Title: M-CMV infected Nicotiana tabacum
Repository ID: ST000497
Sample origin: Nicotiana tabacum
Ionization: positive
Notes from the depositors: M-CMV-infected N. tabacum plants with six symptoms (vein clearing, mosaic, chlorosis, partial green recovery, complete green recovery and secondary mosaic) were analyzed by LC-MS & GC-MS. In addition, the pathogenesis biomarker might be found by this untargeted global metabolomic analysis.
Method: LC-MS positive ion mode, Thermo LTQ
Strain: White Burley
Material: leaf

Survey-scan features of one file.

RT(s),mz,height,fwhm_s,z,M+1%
345,684.2,1.2e5,4,1,57
345,703.8,8.3e4,10,1,69
345,686.3,6.2e4,4,1,64
345,711.8,8.6e4,9,-,-
345,834.2,5.4e4,5,-,-
345,835.0,7.2e4,8,1,57
345,783.8,6.2e4,3,1,51
346,911.7,8.7e4,4,-,-
346,353.4,4.1e5,2,1,22
346,630.5,1.9e5,3,1,42
346,683.2,1.7e5,2,-,-
346,635.7,1.1e5,3,1,46
346,910.7,8.2e4,13,-,-
347,348.3,6.3e5,3,1,20
347,705.9,9.5e4,15,1,52
347,648.6,7.0e4,12,-,-
347,672.2,6.2e4,7,-,-
347,880.8,5.5e4,9,-,-
351,756.7,9.2e4,4,1,43
351,935.9,7.4e4,6,1,61
352,771.8,4.4e5,3,1,48
352,766.4,2.6e5,3,1,48
352,782.7,9.6e4,3,1,53
352,429.5,1.3e5,3,1,34
353,775.8,8.4e4,4,1,52
357,905.7,6.7e4,7,1,69
358,837.8,7.7e5,3,1,46
358,663.6,1.9e5,3,1,47
358,687.8,6.9e4,5,1,46
358,912.8,5.5e4,5,-,-
358,939.9,1.5e5,4,1,56
358,823.9,1.1e5,2,1,54
358,680.3,7.9e4,4,-,-
359,934.3,7.8e4,2,-,-
359,961.9,7.3e4,3,1,59
360,792.5,2.7e6,3,1,43
360,816.8,3.3e5,10,1,32
360,956.5,6.4e4,3,1,56
360,797.8,1.5e6,4,1,52
360,791.9,5.5e5,3,-,-
360,613.7,2.0e5,3,1,39
360,391.3,1.8e5,2,1,29
360,934.5,9.9e4,5,1,44
361,815.8,6.5e5,10,-,-
361,388.3,7.0e4,2,1,19
362,714.5,2.3e5,3,1,30
362,770.5,1.3e5,3,1,39
362,376.2,4.2e5,2,1,25
362,381.5,2.4e5,2,1,20
362,775.8,2.1e5,4,1,41
362,739.0,1.6e5,2,1,21
362,736.8,1.0e5,2,1,70
364,650.6,2.3e5,14,1,46
364,602.5,6.2e4,2,1,45
364,369.5,3.9e5,14,-,-
364,682.2,1.9e5,2,-,-
364,648.8,8.5e4,12,-,-
364,649.8,6.6e4,3,-,-
365,837.8,3.1e5,5,1,53
365,687.8,3.7e5,3,1,52
365,823.8,3.1e5,4,1,61
365,672.8,1.3e5,3,1,39
365,706.2,6.2e4,5,-,-
366,801.8,6.7e5,7,1,46
366,367.5,3.1e5,11,-,-
366,647.7,2.2e5,10,-,-
366,368.6,1.3e5,12,-,-
366,370.5,1.3e5,14,-,-
367,805.7,4.6e5,2,-,-
367,395.3,3.1e6,2,1,19
367,806.1,5.5e5,2,1,18
367,811.2,5.1e5,2,1,40
367,804.9,4.2e5,2,-,-
367,417.5,2.1e5,3,1,28
367,803.9,1.3e5,4,-,-
367,736.9,7.3e4,3,-,-
367,411.9,6.1e4,3,1,37
367,664.5,6.1e4,14,-,-
368,705.9,8.9e4,2,-,-
368,714.3,8.3e4,4,1,43
368,683.3,9.9e4,14,-,-
368,796.5,7.3e4,9,-,-
368,612.3,5.6e4,3,1,45
369,610.2,1.4e5,3,1,55
370,965.9,1.2e5,5,1,66
370,960.5,7.9e4,5,1,53
370,906.6,6.7e4,11,1,72
370,589.7,1.1e5,4,1,50
371,912.2,1.2e5,6,-,-
372,887.5,8.2e4,10,-,-
372,705.7,9.8e4,5,-,-
372,886.0,7.8e4,2,-,-
372,910.5,6.1e4,15,-,-
373,671.6,9.2e4,14,-,-
373,699.7,2.2e5,10,-,-
373,700.6,1.8e5,16,-,-
374,931.9,1.3e5,3,1,71
374,926.5,8.7e4,3,1,74
374,594.2,8.3e4,3,1,38
374,626.4,7.4e4,4,1,45
